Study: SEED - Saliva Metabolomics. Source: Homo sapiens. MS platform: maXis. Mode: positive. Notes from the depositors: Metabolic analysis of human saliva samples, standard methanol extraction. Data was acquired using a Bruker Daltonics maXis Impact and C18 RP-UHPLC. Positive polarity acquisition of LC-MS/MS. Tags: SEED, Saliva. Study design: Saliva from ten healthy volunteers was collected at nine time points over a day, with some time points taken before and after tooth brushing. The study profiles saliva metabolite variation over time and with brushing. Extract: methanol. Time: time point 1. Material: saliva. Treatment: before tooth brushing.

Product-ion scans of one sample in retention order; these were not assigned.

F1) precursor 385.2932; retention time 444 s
m/z;Intensität
85.1038;9
86.0631;11
136.9309;11
280.2989;12
282.3152;13
292.3001;117
293.2872;26
298.3130;21
310.3110;217
311.3152;13
328.3264;17
352.3209;27
370.3324;20
383.3238;10
385.2941;999

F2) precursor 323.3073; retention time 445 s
m/z;Intensität
96.0678;62
98.9844;44
109.0748;42
264.2659;37
321.3271;755
323.3065;999

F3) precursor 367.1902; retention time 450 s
m/z;Intensität
127.0333;42
142.9387;512
323.2512;212
324.3246;43
325.2662;69
349.2720;54
351.2835;999
352.2872;215
367.1908;340

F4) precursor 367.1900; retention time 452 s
m/z;Intensität
100.0760;365
127.0347;54
134.0076;68
136.9358;51
142.9390;695
154.9442;84
161.1312;48
166.0528;54
174.0212;63
184.0742;61
204.0364;52
236.1098;125
265.0771;74
280.0753;66
295.0910;999
297.2371;80
320.3362;68
323.2542;391
324.2534;51
325.2737;60
347.3406;54
349.2661;944
350.2686;223
351.2841;538
352.2786;65
365.3571;55
367.1904;361

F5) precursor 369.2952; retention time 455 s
m/z;Intensität
140.0416;20
325.2692;27
351.2845;343
352.2877;82
353.2834;21
369.2948;999

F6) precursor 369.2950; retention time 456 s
m/z;Intensität
140.0410;17
310.3094;22
325.2682;40
351.2848;387
352.2860;99
353.2851;27
369.2950;999

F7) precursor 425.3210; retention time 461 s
m/z;Intensität
82.0665;31
325.2684;134
326.2537;166
327.2567;35
363.2827;61
389.2986;35
407.3106;764
408.3138;198
409.3117;45
425.3208;999

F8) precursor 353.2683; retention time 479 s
m/z;Intensität
86.0598;41
268.3018;88
278.2854;44
284.2976;58
296.2965;999
297.3007;91
314.3065;66
351.2862;104
351.3384;619

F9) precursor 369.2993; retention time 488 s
m/z;Intensität
81.0710;8
125.0895;9
307.3190;9
310.3114;17
322.3463;10
338.3806;42
339.3812;14
350.3808;9
351.2848;39
352.2910;9
366.3861;8
369.2989;999

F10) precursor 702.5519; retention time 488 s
m/z;Intensität
184.0742;999
185.0777;59
339.2911;233
340.2941;53
564.5372;887
565.5404;245
566.5521;223

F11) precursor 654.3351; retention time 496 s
m/z;Intensität
123.1172;46
178.0324;49
179.0382;43
184.0732;109
209.0805;52
337.0256;129
393.0885;215
469.1173;45
510.4605;210
525.1852;268
526.1807;103
527.1877;46
581.2435;999
582.2508;218
583.2521;78
637.3040;738
638.3097;167
639.3253;86
651.3404;61
651.5482;66
652.3401;62

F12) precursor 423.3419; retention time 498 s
m/z;Intensität
155.0110;45
405.3334;108
406.3386;42
421.3091;994
423.3428;999
